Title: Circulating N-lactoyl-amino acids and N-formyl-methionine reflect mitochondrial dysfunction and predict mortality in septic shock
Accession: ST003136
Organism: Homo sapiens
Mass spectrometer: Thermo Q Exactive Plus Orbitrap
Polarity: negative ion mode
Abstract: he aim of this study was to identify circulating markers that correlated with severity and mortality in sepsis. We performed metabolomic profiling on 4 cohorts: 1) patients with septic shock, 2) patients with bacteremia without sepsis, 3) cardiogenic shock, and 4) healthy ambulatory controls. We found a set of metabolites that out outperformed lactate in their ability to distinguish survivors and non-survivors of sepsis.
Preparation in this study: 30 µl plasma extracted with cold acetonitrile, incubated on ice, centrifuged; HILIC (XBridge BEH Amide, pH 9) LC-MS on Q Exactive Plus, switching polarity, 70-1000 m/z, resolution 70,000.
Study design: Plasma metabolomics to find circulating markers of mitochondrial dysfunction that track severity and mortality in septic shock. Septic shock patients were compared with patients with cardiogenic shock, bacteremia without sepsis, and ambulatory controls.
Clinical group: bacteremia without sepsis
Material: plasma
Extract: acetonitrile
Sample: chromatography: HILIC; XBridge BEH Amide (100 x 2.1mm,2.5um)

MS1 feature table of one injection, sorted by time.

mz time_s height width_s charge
153.092 278 5.1e4 6 -
153.997 278 4.2e4 6 -
440.034 278 4.0e4 5 -
416.011 279 6.2e5 8 1
283.030 279 4.9e5 6 -
326.125 279 3.8e5 7 1
94.981 279 3.4e5 7 -
511.107 279 2.5e5 5 -
102.056 279 2.4e5 6 -
197.082 279 1.7e5 6 -
331.071 279 1.7e5 8 -
332.145 279 1.6e5 7 -
156.053 279 1.5e5 14 -
178.072 279 1.3e5 6 -
299.098 279 1.1e5 8 -
296.099 279 1.0e5 8 -
529.118 279 1.0e5 5 -
325.077 279 8.8e4 6 -
217.119 279 6.9e4 6 -
244.032 279 6.4e4 5 -
173.082 279 6.3e4 8 -
431.985 279 6.1e4 6 -
187.109 279 6.0e4 10 -
334.127 279 5.7e4 5 -
76.970 279 5.1e4 7 -
497.128 279 4.5e4 6 -
250.075 279 4.0e4 8 -
103.004 280 7.7e5 35 -
198.114 280 3.5e5 5 -
173.057 280 1.8e5 12 -
202.109 280 1.7e5 6 -
324.094 280 1.6e5 11 -
543.281 280 1.5e5 6 1
282.033 280 1.3e5 6 -
148.041 280 9.1e4 7 -
339.110 280 8.7e4 15 -
159.077 280 6.8e4 5 -
611.345 280 6.6e4 6 -
210.077 280 5.6e4 6 -
372.021 280 4.1e4 6 -
